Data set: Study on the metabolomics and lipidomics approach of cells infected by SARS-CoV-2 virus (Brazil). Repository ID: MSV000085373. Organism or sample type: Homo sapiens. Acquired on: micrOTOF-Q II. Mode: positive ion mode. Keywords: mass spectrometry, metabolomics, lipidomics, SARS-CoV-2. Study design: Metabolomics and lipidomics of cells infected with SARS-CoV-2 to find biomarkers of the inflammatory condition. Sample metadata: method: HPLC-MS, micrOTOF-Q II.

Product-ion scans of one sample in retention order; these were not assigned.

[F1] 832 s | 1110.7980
430.9136 999
838.8373 429
566.8862 250
702.8614 249
158.9663 95
839.8348 65
431.9177 57

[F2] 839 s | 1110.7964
430.9120 999
838.8363 451
566.8893 271
702.8651 238
839.8459 78
158.9630 63
431.9211 61
974.8168 57
294.9342 50

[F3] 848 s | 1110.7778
430.9149 999
838.8356 421
566.8831 258
702.8613 258
158.9645 129
294.9337 79
839.8368 77
431.9132 68
974.8127 49

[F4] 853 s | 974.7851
430.9111 999
431.9174 246
158.9619 117
566.8868 84
702.8721 66

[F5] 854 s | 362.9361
158.9588 999
361.2223 450
98.0922 333
323.1523 315
343.2119 171
150.9335 153
112.9782 126

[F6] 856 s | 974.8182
430.9162 999
431.9134 289
702.8713 128
432.9187 66
566.8865 64
158.9605 52

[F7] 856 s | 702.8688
430.9118 999
294.9382 148
158.9641 101
431.9133 79

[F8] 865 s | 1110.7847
430.9126 999
838.8397 449
566.8895 352
702.8669 261
158.9639 120
431.9174 69
294.9350 51
839.8427 49
974.8166 45

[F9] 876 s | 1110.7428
430.9108 999
838.8409 469
566.8848 392
702.8640 295
158.9633 91
974.8130 71
839.8333 68
294.9372 65
431.9165 52

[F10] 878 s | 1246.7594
430.9128 999
974.8079 359
702.8613 305
838.8330 212
158.9611 82
431.9149 75
975.8146 67
703.8678 55
566.8842 55
294.9396 53
1110.7927 49

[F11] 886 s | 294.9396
158.9638 999
159.9676 100
178.8378 74
195.1075 51

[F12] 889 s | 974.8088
430.9142 999
431.9189 149
432.9137 105
702.8554 68
566.8898 52
703.8615 42

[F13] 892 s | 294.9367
158.9637 999
160.9873 150

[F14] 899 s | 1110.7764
430.9118 999
838.8376 454
566.8862 300
702.8586 255
158.9616 107
839.8412 79
431.9162 65
974.8024 52
294.9337 41

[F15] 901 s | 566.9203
430.9097 999
158.9637 524
294.9384 462
431.9102 91
295.9342 49

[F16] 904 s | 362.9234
158.9581 999
294.9371 361
90.9678 314
98.0975 282
110.0525 199
321.1058 199
129.0574 194
318.1457 188
105.0662 183
362.9227 178
347.1386 173
361.3154 146
44.9029 125
295.9372 125
302.0448 94
346.6764 84
320.3737 42

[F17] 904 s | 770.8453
362.9254 999
294.9424 240
430.9056 163
634.8914 88
768.5335 80
363.9711 70
101.0662 62
158.9663 60
498.9082 54
426.8897 48
329.1778 47
659.2451 46
664.2731 44
414.0875 41
467.8647 41
385.3458 40
497.0933 40
768.8931 40

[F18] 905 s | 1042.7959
362.9236 999
634.8732 771
684.9401 533
430.9137 485
536.4367 428
463.2971 419
567.1118 419
567.9653 409
158.9586 390
947.8430 390
98.0489 380
656.9542 371
184.0757 352
838.8362 352
676.4283 342
683.8688 342
928.8273 342
840.9116 333
930.9824 333
1024.9349 333
363.9307 323
437.1945 323
629.3578 323
842.7917 323
696.8211 304
906.8640 304
983.8235 295
586.3608 285
620.9638 285
771.8350 285
321.9848 276
570.8041 266
869.8416 266
683.1945 257
797.8419 257
1012.7723 257

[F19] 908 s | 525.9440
389.9733 999
345.9842 402
524.3749 120
387.9732 93
390.9848 74
481.9602 55

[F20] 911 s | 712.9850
668.9992 999
670.0032 321
625.0030 270
389.9688 219
354.9232 216
458.9271 164
345.9807 154
367.9967 147
626.0150 135
666.9913 135
323.0056 107
378.9115 107
627.8970 103
606.9786 99
671.8857 86
563.0216 82
416.0189 81
463.3609 81
278.9930 78
366.9551 75
628.8796 74
692.0146 73
595.0179 72
629.8947 72
422.9225 70
689.9908 70
483.8712 69
575.4965 69
668.0055 68
346.0650 67
324.0406 65
579.0062 65
355.9238 64
420.0039 64
98.9787 63
368.9807 63

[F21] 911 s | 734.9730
734.9722 999
690.9740 988
646.9853 620
691.9843 544
647.9945 368
688.9986 181
732.9626 158
602.9972 149
531.9521 145
634.9666 133
647.1503 124
391.0038 117
649.0179 117
573.4205 110
621.0215 110
523.9677 97
318.9922 95
328.9724 92
395.0284 92
459.9286 90
502.9918 90
692.9857 90
321.0211 88
390.0420 86
616.9658 86
525.8901 83
411.1445 81
467.0245 79
273.9622 77
301.9951 77
312.1567 77
344.8795 77
413.9490 77
583.8959 77
450.9707 75
536.9888 75

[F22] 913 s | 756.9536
756.9514 999
412.9589 687
712.9678 636
668.9705 373
389.9709 221
345.9777 172
669.4308 130
302.0903 125
626.9525 120
533.9890 118
713.9771 118
724.8168 110
351.0175 101
560.9664 101
607.9485 101
413.9661 96
279.9867 93
666.8868 93
367.9904 91
405.9173 88
416.0397 86
422.9693 86
423.9116 86
484.8764 86
585.0172 86
621.9801 86
669.1456 86
697.8419 86
479.9569 83
386.9820 81
588.9554 81
641.8929 81
656.8818 81
350.0076 79
359.9498 79
564.9878 79

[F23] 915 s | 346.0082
302.0204 999
112.0991 462
258.0325 256
111.0890 215
97.0727 187
303.0219 145
99.0886 71
113.1023 48
98.0798 40

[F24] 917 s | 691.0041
647.0222 999
345.9963 531
603.0204 479
648.0060 292
604.0353 250
595.0078 173
301.9782 151
601.0131 140
477.3339 132
585.8719 132
629.8906 132
645.0181 132
602.0029 129
656.8018 124
439.7487 121
303.0284 118
332.9848 118
623.2587 118
114.1042 116
373.8992 116
668.9544 110
452.2560 107
563.8998 105
605.0237 105
346.1129 102
602.1278 102
673.8495 102
402.8667 99
307.8314 96
422.1143 96
587.0456 96
647.8671 96
293.0900 94
634.4029 94
671.8547 94
279.0111 91

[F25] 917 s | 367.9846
264.9861 999
324.0018 806
280.0120 160
322.0001 103
304.6751 90
281.9798 82
189.0314 79
132.9918 70
324.9998 70
227.0010 65
95.0777 60
289.9447 59
280.9902 55
109.1249 52
344.8772 52
146.9592 49
299.9576 49
280.0956 45
251.9649 44
265.9901 42
278.0076 42
323.8223 42
348.9699 42

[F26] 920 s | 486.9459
333.9539 999
373.9417 707
393.9800 592
351.9637 551
375.9614 468
315.9375 313
357.9424 303
332.9168 275
414.9665 244
349.9603 236
409.9526 223
432.9871 220
392.9727 198
334.9565 193
385.9649 179
377.9791 175
355.9429 172
419.9642 172
287.9571 165
306.9446 165
356.9495 165
391.9811 163
285.9341 151
313.9236 142
329.9477 128
371.9590 124
303.9391 119
418.9650 117
363.9687 115
437.9622 115
360.9256 113
331.0848 108
396.9681 106
421.9814 103
430.9349 101
411.9608 99

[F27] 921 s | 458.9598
382.9581 999
373.9548 812
383.3990 645
394.4558 572
285.9503 562
404.9439 531
361.9436 468
454.9647 458
302.0040 406
435.9933 406
397.1942 395
103.0387 375
355.9565 375
411.8144 375
374.9564 364
395.4206 364
241.9726 354
339.8589 354
354.9234 354
400.9229 354
125.0036 333
441.7946 333
431.6583 323
302.8925 312
362.9594 302
363.9027 302
390.9654 302
402.9013 291
376.4571 281
388.1883 281
337.0269 208
285.8464 198
372.9466 198
317.0752 166
343.6898 166
300.9564 146

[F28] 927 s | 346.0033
302.0196 999
112.0969 813
99.0909 139
258.0312 137
113.0976 131
97.0691 92
304.0238 82
99.9383 65
95.0489 56
98.0758 56
100.9508 53
111.9687 52
145.9905 52
300.8285 47
111.0970 44

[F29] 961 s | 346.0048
302.0177 999
112.0971 425
97.0725 284
303.0244 158
95.0578 141
113.0989 135
258.0238 125
159.0139 108
99.0890 102
145.9916 93
115.9735 91
304.0143 90
111.0943 82
116.9884 64
346.0050 59
344.0082 56
98.0786 53
119.9695 52
200.0231 51
114.9211 49
268.9808 49
333.9777 48
150.0033 47
133.9777 46
136.9777 46
287.8562 44
98.9727 42
128.9445 42
262.8274 42
151.9996 40
305.9418 40

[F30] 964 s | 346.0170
302.0183 999
112.0988 833
258.0291 322
97.0695 142
303.0112 141
99.0865 129
115.9811 102
111.0889 81
131.9712 70
96.9540 68
261.0296 64
259.0240 61
84.0670 56
304.0021 54
334.8669 52
147.0178 50
178.0107 50
116.9622 49
156.9848 49
278.9441 46
145.9858 45
98.0567 44
113.1373 44
230.0175 44
300.0376 42
150.9810 41
